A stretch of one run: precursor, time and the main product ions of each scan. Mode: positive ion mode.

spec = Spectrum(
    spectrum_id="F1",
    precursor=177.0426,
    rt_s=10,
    moz=np.array([56.969,59.075,60.068,65.049,91.058,98.975,98.983,116.986,118.084,119.090,121.025,132.079,134.997,149.022,153.009,159.035,159.077,177.040]),
    intensity=np.array([32.9,10.3,7.8,5.4,9.6,100.0,13.3,50.7,18.2,32.9,11.1,30.8,46.7,36.8,24.9,42.3,12.7,35.7])
)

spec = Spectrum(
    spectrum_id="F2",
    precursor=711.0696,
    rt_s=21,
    moz=np.array([177.032,179.029,283.032,285.029,287.026,336.033,338.030,340.027,389.033,391.030,393.027,442.033,444.030,446.027,497.030,499.027,605.027,658.027]),
    intensity=np.array([14.0,9.5,12.4,17.5,4.3,52.1,100.0,36.6,5.8,16.4,8.1,10.4,41.0,28.8,21.5,21.5,4.4,5.7])
)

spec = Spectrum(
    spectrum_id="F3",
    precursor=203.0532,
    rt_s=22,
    moz=np.array([104.993,120.966,162.110,203.051]),
    intensity=np.array([6.1,100.0,5.2,28.0])
)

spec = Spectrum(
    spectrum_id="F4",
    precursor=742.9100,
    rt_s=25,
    moz=np.array([136.940,218.943,234.916,300.945,316.920,332.894,398.925,414.897,464.952,480.926,496.900,512.873,562.928,578.905,594.879,644.932,692.853,742.909]),
    intensity=np.array([36.5,48.7,38.8,51.3,100.0,34.3,26.2,24.6,19.1,37.4,63.2,29.2,48.0,34.2,54.5,14.7,46.2,68.5])
)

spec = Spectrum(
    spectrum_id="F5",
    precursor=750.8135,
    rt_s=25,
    moz=np.array([136.940,218.943,292.876,300.946,316.919,398.922,464.952,472.855,480.928,496.900,554.854,562.929,570.831,578.901,594.879,652.833,742.905,750.812]),
    intensity=np.array([29.3,44.9,65.8,62.5,85.4,27.8,33.6,30.9,49.1,40.3,28.7,57.0,49.3,41.1,50.8,39.7,100.0,76.2])
)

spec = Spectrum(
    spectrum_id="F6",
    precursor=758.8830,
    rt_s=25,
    moz=np.array([136.939,218.943,234.916,292.875,300.946,316.919,398.923,464.950,480.925,496.898,562.929,570.833,578.901,594.875,660.908,742.905,750.812,758.884]),
    intensity=np.array([20.7,28.9,22.3,29.1,48.8,70.2,25.0,17.0,73.3,37.9,34.2,12.6,93.6,33.9,35.0,22.0,19.6,100.0])
)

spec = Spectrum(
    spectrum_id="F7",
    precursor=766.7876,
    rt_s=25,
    moz=np.array([218.942,292.874,300.947,316.920,332.892,398.925,472.856,480.926,496.900,562.929,570.834,578.901,586.808,594.879,660.906,668.808,758.883,766.785]),
    intensity=np.array([32.5,37.5,52.0,77.4,18.2,26.2,18.1,62.6,32.1,33.9,31.9,55.2,27.6,23.0,26.2,22.9,100.0,37.9])
)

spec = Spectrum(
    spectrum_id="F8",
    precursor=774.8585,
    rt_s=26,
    moz=np.array([218.943,234.916,292.875,300.945,316.919,332.893,398.923,414.896,480.928,496.899,512.872,570.835,578.903,586.804,594.875,676.879,758.881,774.854]),
    intensity=np.array([26.2,35.9,25.8,34.6,84.9,23.2,26.9,34.3,35.5,80.0,22.5,23.3,76.7,20.7,79.4,38.5,35.1,100.0])
)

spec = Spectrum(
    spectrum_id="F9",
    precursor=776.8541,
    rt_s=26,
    moz=np.array([218.943,234.917,300.945,316.920,318.917,332.894,398.922,480.926,496.902,498.899,578.906,580.902,594.881,596.879,676.882,678.881,774.856,776.854]),
    intensity=np.array([43.0,36.1,30.1,100.0,22.4,28.9,29.9,36.9,70.7,27.0,69.0,25.0,66.6,36.5,35.8,21.9,53.7,89.7])
)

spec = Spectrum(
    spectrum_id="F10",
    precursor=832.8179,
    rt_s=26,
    moz=np.array([234.916,300.949,316.921,318.919,332.894,414.899,480.931,496.902,554.863,578.905,594.877,596.873,676.887,678.875,734.839,774.860,776.861,832.814]),
    intensity=np.array([51.9,43.9,100.0,71.3,52.7,43.7,43.4,88.4,41.1,95.9,74.0,53.3,50.6,47.1,44.9,94.7,97.6,56.1])
)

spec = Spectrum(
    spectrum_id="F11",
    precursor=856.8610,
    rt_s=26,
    moz=np.array([218.943,292.874,300.945,316.919,318.915,332.897,398.926,480.933,496.900,578.902,594.876,596.879,660.902,676.879,758.881,774.858,832.820,856.867]),
    intensity=np.array([27.0,29.6,32.7,59.1,26.7,37.6,29.2,38.5,50.0,79.5,49.0,23.8,23.4,38.2,23.5,32.1,40.6,100.0])
)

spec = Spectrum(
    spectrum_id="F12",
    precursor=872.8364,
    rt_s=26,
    moz=np.array([234.919,300.946,316.920,332.895,398.920,414.898,472.861,480.927,496.899,578.902,580.901,594.877,676.882,692.853,758.873,774.855,833.291,856.861]),
    intensity=np.array([33.5,54.5,90.1,30.9,30.7,44.0,26.8,58.4,76.8,100.0,26.4,55.3,69.1,24.9,30.2,43.9,26.3,77.6])
)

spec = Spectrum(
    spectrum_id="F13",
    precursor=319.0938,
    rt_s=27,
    moz=np.array([94.930,136.939,138.938,160.900,176.880,176.932,178.890,202.968,218.943,220.943,234.917,236.914,259.092,274.908,284.973,285.106,285.137,319.094]),
    intensity=np.array([3.8,13.1,26.8,3.0,1.7,1.3,1.1,7.5,3.9,11.0,3.5,2.4,0.9,5.0,4.8,2.1,1.7,100.0])
)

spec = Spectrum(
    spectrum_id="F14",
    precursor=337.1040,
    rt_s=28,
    moz=np.array([136.940,138.936,138.940,176.876,178.874,234.915,236.914,287.047,318.072,319.094,332.893,333.102,335.034,335.097,335.125,335.169,335.219,337.106]),
    intensity=np.array([17.2,4.9,7.6,13.4,11.4,29.0,15.4,4.1,4.3,27.9,6.6,4.4,5.5,5.0,15.1,8.8,10.5,100.0])
)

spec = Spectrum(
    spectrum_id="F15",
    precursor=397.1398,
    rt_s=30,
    moz=np.array([136.940,138.936,176.878,215.139,267.120,277.079,281.099,281.109,281.181,299.105,387.130,387.178,387.199,387.236,387.260,397.141]),
    intensity=np.array([2.9,2.2,3.7,3.6,3.0,10.1,1.0,3.1,2.0,5.3,16.2,41.8,10.2,7.8,1.2,100.0])
)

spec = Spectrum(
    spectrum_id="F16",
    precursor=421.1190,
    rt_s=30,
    moz=np.array([121.065,147.067,267.122,281.097,369.171,387.179,397.141,404.152,404.204,421.121]),
    intensity=np.array([3.2,3.8,17.0,3.6,4.0,100.0,5.7,2.9,15.8,21.9])
)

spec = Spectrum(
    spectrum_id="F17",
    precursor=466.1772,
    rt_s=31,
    moz=np.array([337.026,393.086,449.148,453.166,463.123,463.265,466.176]),
    intensity=np.array([3.9,12.9,13.8,100.0,2.1,36.0,4.2])
)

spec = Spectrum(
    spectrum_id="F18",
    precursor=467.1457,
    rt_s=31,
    moz=np.array([160.901,337.025,393.083,394.087,407.096,449.148,450.150,453.165,463.263,467.147]),
    intensity=np.array([2.5,13.4,29.8,4.5,2.3,20.2,8.4,100.0,44.5,42.0])
)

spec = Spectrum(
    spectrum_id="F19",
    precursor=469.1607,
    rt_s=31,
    moz=np.array([337.026,338.025,393.087,394.091,406.951,409.159,427.932,449.145,452.168,453.167,463.268,466.170,467.146,467.176,467.199,467.239,467.278,469.159]),
    intensity=np.array([5.5,1.7,10.2,3.4,2.6,5.7,1.9,9.1,7.1,36.5,15.0,2.8,22.3,3.1,2.0,2.2,1.5,100.0])
)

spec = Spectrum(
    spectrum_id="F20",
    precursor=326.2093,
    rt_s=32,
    moz=np.array([59.050,88.111,117.092,121.112,131.084,175.148,224.158,228.197,249.204,261.107,261.146,261.186,266.151,266.173,309.225,326.209]),
    intensity=np.array([4.0,1.1,0.6,2.5,1.3,0.8,1.7,2.6,3.6,19.7,2.8,1.9,25.6,5.7,4.6,100.0])
)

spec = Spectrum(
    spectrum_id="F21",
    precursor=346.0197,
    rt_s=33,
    moz=np.array([99.089,115.121,141.101,160.984,168.011,172.984,174.993,198.018,201.988,258.034,261.113,266.142,266.155,302.028,309.230,326.208,328.011,346.019]),
    intensity=np.array([5.2,8.4,3.6,3.6,3.9,4.1,6.2,4.2,3.3,5.1,4.3,4.6,9.0,29.2,3.5,55.9,5.3,100.0])
)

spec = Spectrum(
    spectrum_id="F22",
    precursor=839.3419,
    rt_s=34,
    moz=np.array([425.136,453.168,521.309,839.342]),
    intensity=np.array([22.7,100.0,8.0,11.1])
)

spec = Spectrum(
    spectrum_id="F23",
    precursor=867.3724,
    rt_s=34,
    moz=np.array([451.722,453.166,454.057,454.080,454.243,454.380,454.410,454.555,454.722,454.880,455.057,867.369]),
    intensity=np.array([3.8,100.0,7.4,3.2,6.2,6.8,6.5,18.6,11.9,8.2,6.3,24.0])
)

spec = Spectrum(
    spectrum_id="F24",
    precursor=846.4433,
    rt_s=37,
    moz=np.array([119.086,135.080,281.139,295.117,397.201,415.211,432.238,846.442]),
    intensity=np.array([13.9,4.9,11.2,2.7,2.6,100.0,49.1,29.2])
)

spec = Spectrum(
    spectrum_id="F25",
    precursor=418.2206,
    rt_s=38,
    moz=np.array([119.084,120.088,121.091,122.094,133.064,135.080,136.084,137.086,191.108,265.106,267.125,283.144,320.103,383.190,401.207,414.214,414.267,418.221]),
    intensity=np.array([74.3,87.8,31.2,2.5,2.7,13.0,9.5,2.5,2.2,2.6,6.4,5.5,2.2,6.1,5.7,46.8,2.5,100.0])
)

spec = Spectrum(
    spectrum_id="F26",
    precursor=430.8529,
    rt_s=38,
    moz=np.array([69.033,119.084,120.089,129.052,133.064,135.079,147.066,151.079,279.122,281.141,297.134,413.193,414.205,414.251,415.215,418.218,418.261,418.349]),
    intensity=np.array([2.6,17.5,6.9,3.3,100.0,7.2,3.7,4.6,8.2,3.8,46.7,6.1,14.7,4.0,13.9,46.4,10.8,5.2])
)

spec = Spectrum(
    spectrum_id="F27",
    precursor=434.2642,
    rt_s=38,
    moz=np.array([119.085,120.089,121.092,135.080,136.083,137.086,282.141,283.144,416.215,417.218]),
    intensity=np.array([32.9,21.3,5.7,12.7,9.0,3.5,3.8,5.3,2.6,100.0])
)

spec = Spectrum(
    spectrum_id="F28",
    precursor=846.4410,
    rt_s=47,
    moz=np.array([119.086,135.080,281.139,415.212,432.239,846.444]),
    intensity=np.array([8.1,2.3,5.6,100.0,27.9,11.9])
)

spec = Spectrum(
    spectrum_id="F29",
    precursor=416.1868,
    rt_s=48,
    moz=np.array([107.086,119.086,120.089,133.064,135.080,136.083,281.138,282.142,331.130]),
    intensity=np.array([2.3,100.0,59.7,4.9,15.4,9.2,3.2,5.9,2.0])
)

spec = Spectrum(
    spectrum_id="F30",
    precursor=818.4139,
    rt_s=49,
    moz=np.array([119.085,120.089,135.080,136.083,281.137,282.143,295.121,331.131,387.193,398.203,404.219,415.212,416.215,432.240,801.397,818.421]),
    intensity=np.array([9.8,4.4,4.6,2.5,6.0,6.2,2.2,14.4,93.9,3.0,26.5,48.4,100.0,16.2,2.3,20.8])
)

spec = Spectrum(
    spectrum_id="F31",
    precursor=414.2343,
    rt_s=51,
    moz=np.array([119.085,129.054,133.064,135.080,157.100,159.116,171.116,199.112,207.102,217.123,247.132,263.128,313.119,369.181,397.201,397.234,397.311,414.236]),
    intensity=np.array([99.1,4.2,10.7,21.2,2.9,2.6,2.3,2.8,4.1,3.0,4.1,28.1,13.5,14.9,100.0,24.5,3.4,72.3])
)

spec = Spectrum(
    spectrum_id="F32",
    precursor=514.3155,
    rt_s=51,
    moz=np.array([100.112,119.086,371.227,415.211,453.167,454.159,497.368,514.316]),
    intensity=np.array([5.6,2.8,4.2,5.9,100.0,2.2,5.9,32.8])
)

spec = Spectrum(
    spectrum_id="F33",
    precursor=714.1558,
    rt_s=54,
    moz=np.array([437.192,537.112,610.141,642.128,654.133,672.142,690.142,714.150]),
    intensity=np.array([26.9,2.9,19.4,2.3,4.2,100.0,3.7,65.3])
)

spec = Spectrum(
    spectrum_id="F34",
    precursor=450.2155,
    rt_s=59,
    moz=np.array([119.085,135.079,293.032,295.229,299.104,313.241,338.028,349.096,381.112,393.087,394.094,405.157,418.219,431.806,433.178,435.157,435.288,450.218]),
    intensity=np.array([40.3,7.7,5.6,4.9,4.3,2.7,5.3,19.2,2.7,2.8,8.8,17.1,5.1,3.0,69.4,100.0,3.0,51.1])
)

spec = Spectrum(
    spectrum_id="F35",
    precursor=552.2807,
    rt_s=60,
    moz=np.array([331.128,371.225,377.093,395.104,405.161,433.153,433.177,435.158,435.324,450.213,450.230,451.166,469.253,486.298,496.225,517.386,535.394,552.285]),
    intensity=np.array([13.1,4.2,4.8,42.8,4.0,3.4,7.8,4.4,4.2,5.4,7.1,85.7,4.7,86.0,10.4,17.7,4.8,100.0])
)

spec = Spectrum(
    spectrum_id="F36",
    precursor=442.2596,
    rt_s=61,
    moz=np.array([119.085,133.063,135.079,263.128,341.290,355.301,359.295,365.283,373.309,383.292,397.201,401.304,419.315,425.311,436.161,436.264,436.343,442.258]),
    intensity=np.array([36.1,5.7,7.7,92.2,6.3,5.0,4.7,7.3,7.0,21.7,58.7,20.3,43.7,7.9,24.2,4.5,32.0,100.0])
)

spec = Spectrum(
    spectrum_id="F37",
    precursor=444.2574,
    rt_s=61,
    moz=np.array([59.062,119.085,133.063,175.059,263.127,265.129,343.133,397.201,399.191,399.215,401.299,419.315,427.209,436.156,436.346,442.257,442.302,444.258]),
    intensity=np.array([5.3,43.9,7.0,5.3,47.7,7.1,20.6,49.8,27.1,15.3,9.0,12.6,21.2,11.1,8.8,74.5,6.9,100.0])
)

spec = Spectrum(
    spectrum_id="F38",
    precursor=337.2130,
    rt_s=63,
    moz=np.array([129.071,133.064,149.026,149.041,159.118,187.113,313.147,313.222,321.131,321.166,321.239,337.214]),
    intensity=np.array([2.5,13.7,4.0,2.0,4.2,2.3,6.8,5.8,3.9,4.9,100.0,41.0])
)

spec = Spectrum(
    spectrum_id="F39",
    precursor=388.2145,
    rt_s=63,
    moz=np.array([57.072,119.089,133.065,147.065,157.100,175.015,185.131,221.157,286.839,313.243,315.138,321.239,321.267,337.155,337.218,371.200,371.320,388.212]),
    intensity=np.array([12.0,9.9,24.6,13.8,10.4,17.6,28.2,26.7,10.3,10.7,41.3,100.0,19.0,18.1,46.3,65.6,11.7,37.3])
)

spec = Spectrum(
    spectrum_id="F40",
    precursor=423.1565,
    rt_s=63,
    moz=np.array([157.101,158.108,159.080,159.119,175.014,185.142,221.153,315.130,315.141,321.241,337.206,337.233,346.018,371.180,371.199,388.224,388.283,423.157]),
    intensity=np.array([12.6,5.9,7.9,7.9,10.2,6.4,27.0,32.4,35.4,50.6,40.3,7.2,17.5,9.1,60.8,18.5,18.5,100.0])
)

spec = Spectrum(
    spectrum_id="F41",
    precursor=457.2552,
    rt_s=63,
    moz=np.array([59.062,59.072,161.131,198.992,311.118,315.133,321.237,337.209,337.227,355.220,371.196,388.216,397.234,422.329,423.152,423.178,423.238,423.328]),
    intensity=np.array([21.0,9.7,24.1,9.9,14.9,23.8,42.4,23.3,9.1,18.6,21.7,51.4,8.4,11.6,100.0,17.4,20.3,27.5])
)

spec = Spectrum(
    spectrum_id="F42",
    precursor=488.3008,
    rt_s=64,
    moz=np.array([119.086,133.064,184.073,285.243,450.296,468.308,488.299]),
    intensity=np.array([2.9,2.4,30.6,2.6,11.7,100.0,3.8])
)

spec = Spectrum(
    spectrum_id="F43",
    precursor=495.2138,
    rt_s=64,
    moz=np.array([104.109,124.999,184.073,185.076,435.153,468.311,476.313,477.319,495.214]),
    intensity=np.array([2.2,4.1,100.0,9.7,2.7,6.0,7.2,4.0,15.9])
)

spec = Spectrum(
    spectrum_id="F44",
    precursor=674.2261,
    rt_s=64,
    moz=np.array([184.074,481.231,500.311,518.323,540.304,555.168,614.181,614.274,616.173,674.227]),
    intensity=np.array([4.7,13.1,4.7,45.1,22.9,3.0,100.0,2.3,34.2,7.1])
)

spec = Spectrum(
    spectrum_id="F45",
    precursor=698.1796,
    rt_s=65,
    moz=np.array([481.234,518.324,521.139,540.303,555.173,594.166,612.178,614.179,616.178,626.155,638.159,656.168,674.233,676.237,698.179]),
    intensity=np.array([3.1,11.0,8.8,4.2,3.2,9.1,3.7,61.6,18.2,3.0,5.8,100.0,5.0,3.0,52.9])
)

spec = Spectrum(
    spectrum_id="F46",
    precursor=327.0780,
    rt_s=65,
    moz=np.array([59.059,137.137,152.066,327.079]),
    intensity=np.array([41.5,7.4,3.9,100.0])
)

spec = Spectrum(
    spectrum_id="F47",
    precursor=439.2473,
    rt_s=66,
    moz=np.array([119.087,142.072,144.088,159.114,239.150,261.118,292.984,313.232,327.081,335.122,337.183,341.086,355.110,372.168,372.246,372.312,422.328,439.241]),
    intensity=np.array([12.8,4.0,4.0,8.4,12.8,6.7,8.5,4.4,7.5,6.1,12.9,4.6,14.1,12.8,7.2,100.0,3.4,3.5])
)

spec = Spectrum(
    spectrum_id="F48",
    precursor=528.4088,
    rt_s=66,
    moz=np.array([89.059,133.086,177.113,184.074,221.137,363.170,371.216,371.231,419.230,469.218,473.266,474.296,474.320,475.297,492.272,492.308,511.388,528.410]),
    intensity=np.array([5.9,18.6,8.4,23.6,4.0,10.0,8.0,4.1,6.6,4.6,56.6,6.3,3.5,9.3,3.6,77.5,18.7,100.0])
)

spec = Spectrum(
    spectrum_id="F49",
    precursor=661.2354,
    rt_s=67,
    moz=np.array([184.073,550.326,557.162,568.337,610.368,616.176,661.235]),
    intensity=np.array([21.5,5.6,4.8,77.2,26.3,100.0,2.8])
)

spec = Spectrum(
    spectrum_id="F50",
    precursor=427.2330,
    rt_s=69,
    moz=np.array([59.064,149.021,208.104,263.131,264.131,274.268,398.203,398.328,419.183,419.259]),
    intensity=np.array([16.5,2.4,10.4,5.3,6.4,10.8,77.0,59.7,100.0,5.4])
)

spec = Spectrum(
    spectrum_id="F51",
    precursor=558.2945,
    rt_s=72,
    moz=np.array([146.982,162.955,337.272,359.255,483.247,499.221,526.292,532.279,542.321,558.295]),
    intensity=np.array([4.1,4.8,12.7,2.0,32.5,22.8,2.5,5.2,77.2,100.0])
)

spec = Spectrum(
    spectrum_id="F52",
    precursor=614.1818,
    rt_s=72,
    moz=np.array([523.218,531.249,547.223,555.165,582.287,582.304,590.323,606.161,606.295,614.180]),
    intensity=np.array([2.4,22.2,24.8,8.8,4.6,2.2,36.9,2.0,100.0,64.8])
)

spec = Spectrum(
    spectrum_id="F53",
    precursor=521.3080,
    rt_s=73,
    moz=np.array([124.999,184.074,185.076,476.314,494.325,503.332]),
    intensity=np.array([3.1,100.0,21.2,2.0,14.5,6.9])
)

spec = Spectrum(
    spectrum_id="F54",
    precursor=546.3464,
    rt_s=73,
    moz=np.array([104.107,125.000,184.073,185.076,186.077,503.330,521.342,528.334,546.346]),
    intensity=np.array([1.8,1.8,38.6,13.3,5.8,1.2,14.2,5.0,100.0])
)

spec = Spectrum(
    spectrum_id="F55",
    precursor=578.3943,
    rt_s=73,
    moz=np.array([184.073,185.076,186.077,520.337,521.346,528.334,545.347,546.345,578.392]),
    intensity=np.array([48.3,10.0,7.6,50.1,3.9,8.1,2.5,100.0,4.6])
)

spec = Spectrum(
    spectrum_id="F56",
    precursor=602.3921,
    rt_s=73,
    moz=np.array([184.072,520.336,526.331,544.339,546.345,578.386,602.389]),
    intensity=np.array([36.3,40.1,3.5,100.0,28.1,3.3,11.5])
)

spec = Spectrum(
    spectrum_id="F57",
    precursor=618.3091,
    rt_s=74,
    moz=np.array([184.073,337.208,473.197,499.209,502.259,520.338,521.347,526.325,528.339,544.337,546.346,558.284,559.169,578.391,602.332,602.391,618.306]),
    intensity=np.array([23.1,2.2,2.1,4.1,5.0,14.7,2.0,6.9,2.0,100.0,15.0,7.6,7.3,2.0,5.6,8.9,60.7])
)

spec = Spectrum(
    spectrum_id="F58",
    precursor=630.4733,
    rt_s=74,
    moz=np.array([337.204,443.185,459.282,473.199,500.158,502.264,520.339,526.327,544.338,546.346,558.282,559.167,578.377,602.323,614.193,618.182,618.306,630.477]),
    intensity=np.array([4.9,3.1,6.2,6.1,2.7,7.2,8.3,2.9,43.4,5.1,7.6,14.4,2.8,3.7,2.6,100.0,49.9,31.1])
)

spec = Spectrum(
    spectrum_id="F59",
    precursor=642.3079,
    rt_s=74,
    moz=np.array([104.110,177.109,343.193,459.283,479.187,499.204,523.215,526.264,544.340,546.363,557.156,558.296,559.168,582.283,618.182,618.307,630.477,642.307]),
    intensity=np.array([2.8,1.7,6.7,6.0,2.5,1.9,2.1,7.1,15.5,2.3,2.3,3.5,4.3,19.7,29.6,16.3,15.9,100.0])
)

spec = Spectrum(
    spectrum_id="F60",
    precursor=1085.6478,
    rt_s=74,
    moz=np.array([184.072,520.337,542.320,544.337,566.321,1039.671,1063.669,1085.652]),
    intensity=np.array([3.5,12.1,3.2,13.7,4.0,2.6,100.0,53.7])
)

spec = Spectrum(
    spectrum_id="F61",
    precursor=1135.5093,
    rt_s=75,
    moz=np.array([507.247,542.319,566.320,568.335,590.315,616.174,1087.666,1109.492,1109.651,1110.496,1110.656,1135.509]),
    intensity=np.array([0.8,0.9,3.1,2.0,0.9,4.6,7.2,4.9,24.2,1.0,1.4,100.0])
)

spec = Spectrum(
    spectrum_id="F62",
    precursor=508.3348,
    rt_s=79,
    moz=np.array([124.999,133.084,159.020,184.072,215.081,371.198,447.270,465.266,490.331,491.371,508.337]),
    intensity=np.array([2.6,1.8,9.4,80.2,3.2,59.1,4.2,5.0,3.0,2.6,100.0])
)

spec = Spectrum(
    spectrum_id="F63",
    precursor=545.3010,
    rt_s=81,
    moz=np.array([86.097,104.108,105.110,124.999,184.073,185.076,258.110,483.249,527.333,542.321,543.598]),
    intensity=np.array([3.3,19.2,4.7,5.6,100.0,26.0,2.0,2.0,48.0,2.9,5.9])
)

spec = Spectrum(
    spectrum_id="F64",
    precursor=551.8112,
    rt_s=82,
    moz=np.array([104.107,124.999,184.073,185.076,240.100,337.205,343.193,344.198,473.194,479.186,497.196,502.330,503.328,526.329,527.331,545.341,551.814]),
    intensity=np.array([8.5,4.5,59.3,14.8,2.7,2.1,4.8,2.1,2.8,3.1,2.3,5.7,3.4,4.9,26.7,100.0,12.6])
)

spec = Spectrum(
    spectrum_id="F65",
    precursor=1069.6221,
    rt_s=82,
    moz=np.array([526.330,542.322,544.338,545.342,551.312,551.815,552.316,558.294,568.339]),
    intensity=np.array([3.5,2.4,100.0,2.0,3.4,12.9,3.0,2.9,11.2])
)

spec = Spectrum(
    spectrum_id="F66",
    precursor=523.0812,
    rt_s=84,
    moz=np.array([104.107,105.110,124.999,184.072,185.076,186.077,187.080,496.337,502.330,503.334,504.334,505.338,519.325,520.339]),
    intensity=np.array([18.8,7.1,7.2,100.0,48.1,49.7,10.5,10.3,5.1,4.8,15.8,44.6,23.2,43.1])
)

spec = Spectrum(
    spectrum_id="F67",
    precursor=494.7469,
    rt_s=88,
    moz=np.array([184.071,263.238,306.280,337.274,417.239,460.280,476.772,478.293]),
    intensity=np.array([2.9,3.3,7.8,66.8,2.8,19.7,2.1,100.0])
)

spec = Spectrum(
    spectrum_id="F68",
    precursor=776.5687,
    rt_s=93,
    moz=np.array([133.085,177.111,503.304,547.332,591.359,688.521,732.547,759.548,776.573]),
    intensity=np.array([4.3,3.4,2.1,13.8,11.8,6.2,94.3,2.6,100.0])
)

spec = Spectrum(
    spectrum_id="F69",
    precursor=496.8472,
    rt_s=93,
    moz=np.array([86.097,104.107,124.999,184.073,185.075,313.273,478.328,479.332]),
    intensity=np.array([3.7,15.1,7.1,100.0,8.2,3.9,17.1,8.6])
)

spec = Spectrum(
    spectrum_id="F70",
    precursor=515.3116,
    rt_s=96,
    moz=np.array([104.107,184.073,185.076,186.076,240.098,313.274,334.959,437.198,449.197,475.216,478.259,478.327,479.332,481.336,485.781,496.341,499.347,515.313]),
    intensity=np.array([17.9,10.1,4.0,6.2,3.9,8.5,2.2,2.9,6.4,3.1,6.4,28.3,5.4,8.5,2.4,3.2,100.0,38.9])
)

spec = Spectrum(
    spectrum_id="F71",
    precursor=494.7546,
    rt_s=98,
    moz=np.array([86.095,104.105,124.999,183.045,184.073,229.003,435.163,436.178,449.187,477.201,477.234,478.237,478.328,478.344]),
    intensity=np.array([4.6,21.1,2.2,7.5,100.0,5.0,27.6,11.5,7.0,4.8,4.8,9.7,10.3,7.2])
)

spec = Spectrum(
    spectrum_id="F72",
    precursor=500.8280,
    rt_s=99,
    moz=np.array([86.098,104.106,105.109,126.002,184.072,185.078,186.077,187.079,188.086,467.219,476.312,477.339,478.329,482.339,483.336,494.317,496.341,497.349]),
    intensity=np.array([5.1,4.5,5.4,3.3,42.3,21.7,23.3,7.8,4.1,3.0,3.0,5.1,19.8,10.2,3.8,15.8,100.0,3.1])
)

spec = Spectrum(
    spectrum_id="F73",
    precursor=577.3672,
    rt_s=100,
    moz=np.array([184.073,552.345,570.354,577.371]),
    intensity=np.array([11.3,5.8,43.3,100.0])
)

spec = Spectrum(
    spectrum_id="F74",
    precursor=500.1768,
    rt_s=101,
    moz=np.array([124.999,184.073,185.076,186.077,315.280,480.335,498.345]),
    intensity=np.array([2.9,37.0,16.6,15.0,4.1,16.9,100.0])
)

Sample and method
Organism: Mus musculus
Preparation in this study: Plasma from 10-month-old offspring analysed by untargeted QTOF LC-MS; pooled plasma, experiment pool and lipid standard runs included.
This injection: time: 10 months; material: plasma; treatment: maternal Western high-fat diet, no BPA
Data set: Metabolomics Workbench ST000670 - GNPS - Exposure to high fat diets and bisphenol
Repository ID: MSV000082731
